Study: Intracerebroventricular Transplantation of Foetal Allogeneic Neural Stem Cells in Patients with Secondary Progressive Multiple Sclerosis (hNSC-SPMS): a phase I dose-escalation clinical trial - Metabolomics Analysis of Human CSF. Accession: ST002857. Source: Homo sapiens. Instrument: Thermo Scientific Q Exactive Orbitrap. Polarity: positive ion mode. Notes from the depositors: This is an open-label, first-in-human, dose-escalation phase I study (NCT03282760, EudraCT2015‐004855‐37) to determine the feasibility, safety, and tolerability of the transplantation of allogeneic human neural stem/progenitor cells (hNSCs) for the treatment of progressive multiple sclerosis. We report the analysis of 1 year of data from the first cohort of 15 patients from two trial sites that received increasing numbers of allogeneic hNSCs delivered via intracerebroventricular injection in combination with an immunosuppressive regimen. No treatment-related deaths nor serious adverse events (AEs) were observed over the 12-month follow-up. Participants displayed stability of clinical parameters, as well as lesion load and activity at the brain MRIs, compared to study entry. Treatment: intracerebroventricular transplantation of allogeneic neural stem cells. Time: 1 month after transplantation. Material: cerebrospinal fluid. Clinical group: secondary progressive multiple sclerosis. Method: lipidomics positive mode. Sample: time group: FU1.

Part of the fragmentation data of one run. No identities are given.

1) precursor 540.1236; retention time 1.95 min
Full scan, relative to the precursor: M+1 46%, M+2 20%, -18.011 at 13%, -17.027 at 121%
peak_mz: 73.0475,91.0580,167.0565,223.0635,285.0087,299.0599,357.0672,358.0677,400.9901,407.4641,418.9932
Height: 20,100,15,35,17,24,34,51,17,14,42

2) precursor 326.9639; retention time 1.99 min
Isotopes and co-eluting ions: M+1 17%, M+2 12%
peak_mz: 55.0345,58.0140,82.0329,225.0437
Height: 32,31,38,100

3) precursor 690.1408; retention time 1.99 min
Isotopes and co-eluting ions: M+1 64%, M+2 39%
peak_mz: 70.0054,91.0581,122.9991,167.0557,217.9548,504.9967,534.9688,601.3472,636.3403
Height: 25,58,29,36,46,35,100,32,38

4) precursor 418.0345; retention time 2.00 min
peak_mz: 54.9097,69.9019,91.0580,93.0548,135.0807,161.8885,174.9221,191.1072,209.1151,347.9715,358.0673
Height: 19,20,100,37,51,30,25,67,34,47,44

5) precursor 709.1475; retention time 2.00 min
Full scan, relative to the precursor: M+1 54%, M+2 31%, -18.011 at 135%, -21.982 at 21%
peak_mz: 53.3604,54.9363,55.1129,57.4690,104.1729,136.3042,187.6452,246.4131,279.7140,508.1974
Height: 69,66,75,72,100,94,89,91,88,96

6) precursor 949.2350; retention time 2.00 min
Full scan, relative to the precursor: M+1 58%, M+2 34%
peak_mz: 73.0586,176.8814,324.3709,947.2016
Height: 68,100,68,87

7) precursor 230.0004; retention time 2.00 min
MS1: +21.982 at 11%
peak_mz: 55.4356,56.6018,86.3656,93.1581,143.1207,187.3946
Height: 72,72,83,100,100,90

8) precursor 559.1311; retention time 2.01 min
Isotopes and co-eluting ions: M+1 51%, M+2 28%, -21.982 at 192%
peak_mz: 53.0386,91.0581,398.9736,497.9274,559.1307
Height: 4,6,5,5,100

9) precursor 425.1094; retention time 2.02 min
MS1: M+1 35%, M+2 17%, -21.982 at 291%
peak_mz: 59.9083,380.0744,395.3643,404.0632,425.1146
Height: 47,51,63,55,100

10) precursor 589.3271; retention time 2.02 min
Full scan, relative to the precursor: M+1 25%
peak_mz: 59.0613,91.1219,383.8060,417.9331,551.8918,557.1097
Height: 100,15,17,18,20,20

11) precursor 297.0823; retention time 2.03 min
peak_mz: 73.0477,91.0580,225.0424,265.0215,266.9995,281.0506,283.0304
Height: 10,23,14,5,18,25,100

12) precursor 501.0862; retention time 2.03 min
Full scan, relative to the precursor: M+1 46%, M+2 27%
peak_mz: 55.9778,167.8587,190.1816,383.1076,459.0359
Height: 84,94,100,89,96

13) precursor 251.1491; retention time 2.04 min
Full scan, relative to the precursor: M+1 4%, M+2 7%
peak_mz: 135.0805,149.0452,167.0554,209.1028
Height: 5,15,100,23

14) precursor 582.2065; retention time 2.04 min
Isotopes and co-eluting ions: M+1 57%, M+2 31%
peak_mz: 52.2476,54.6440,83.3963,87.5311,96.1403,99.7779,103.6220,238.4455,250.4396,330.5589,384.0696,460.9103
Height: 60,68,72,73,73,73,70,98,82,88,86,100

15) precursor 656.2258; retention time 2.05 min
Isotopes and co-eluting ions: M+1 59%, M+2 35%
peak_mz: 58.8281,73.1288,439.5143
Height: 84,94,100

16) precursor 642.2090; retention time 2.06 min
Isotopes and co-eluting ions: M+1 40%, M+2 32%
peak_mz: 80.0857,144.0346,202.2006,537.4206
Height: 96,91,97,100

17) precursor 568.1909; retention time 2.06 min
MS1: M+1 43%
peak_mz: 75.9744,324.2002,436.3888,513.4883,543.7648
Height: 78,78,100,86,83

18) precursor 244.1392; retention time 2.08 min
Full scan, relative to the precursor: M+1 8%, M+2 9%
peak_mz: 101.0089,119.0193,137.0296,142.0351,160.0456,161.0660,179.0766,184.0815,228.0409
Height: 9,100,74,71,33,92,68,7,11

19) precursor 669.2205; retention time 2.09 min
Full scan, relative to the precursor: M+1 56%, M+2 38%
peak_mz: 59.0613
Height: 100

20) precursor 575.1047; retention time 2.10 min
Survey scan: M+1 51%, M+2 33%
peak_mz: 154.9287,207.1944,370.1275,485.4003
Height: 78,87,79,100

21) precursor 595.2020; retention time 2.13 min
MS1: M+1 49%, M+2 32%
peak_mz: 59.0613,91.0578
Height: 100,5

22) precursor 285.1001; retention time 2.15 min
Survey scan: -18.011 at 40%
peak_mz: 80.9066,90.0086,102.1199,225.0427,225.0621,227.0214,227.0407,229.0001,229.0202,261.0306,268.9786
Height: 4,4,5,100,29,21,63,7,6,13,17

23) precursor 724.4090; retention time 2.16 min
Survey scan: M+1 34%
peak_mz: 88.1127,98.0676,165.0536,171.1760,207.1177,273.2962,509.0785,548.6022,617.8734,671.2667,703.8246
Height: 100,25,32,29,31,31,28,33,32,29,32

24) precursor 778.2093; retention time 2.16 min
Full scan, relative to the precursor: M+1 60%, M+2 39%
peak_mz: 112.0226,137.0714,245.0987,568.8104,626.0643
Height: 70,77,76,100,88

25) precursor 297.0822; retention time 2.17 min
peak_mz: 73.0477,91.0580,225.0437,256.2634,265.0210,266.9985,281.0508,283.0305
Height: 9,27,17,4,7,20,34,100

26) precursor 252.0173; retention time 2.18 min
peak_mz: 168.0557,229.0011,229.0202,230.9991,247.0120
Height: 35,100,26,31,58

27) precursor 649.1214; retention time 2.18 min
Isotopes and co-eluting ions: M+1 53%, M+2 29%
peak_mz: 92.0830,137.9737,145.1177,145.1759,494.3380,542.2693
Height: 79,67,73,68,81,100

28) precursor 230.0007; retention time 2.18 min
peak_mz: 51.8858,55.7933,56.1812,64.7758,78.3122,154.1437
Height: 80,73,69,74,75,100

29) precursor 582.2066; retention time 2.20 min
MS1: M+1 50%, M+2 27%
peak_mz: 61.3657,62.9827,85.3237,85.8646,91.0581,383.5831
Height: 58,100,62,73,96,85

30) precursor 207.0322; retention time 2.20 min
peak_mz: 53.2264,59.3644,65.8049,97.7226,118.3533,150.2855
Height: 75,89,84,93,87,100
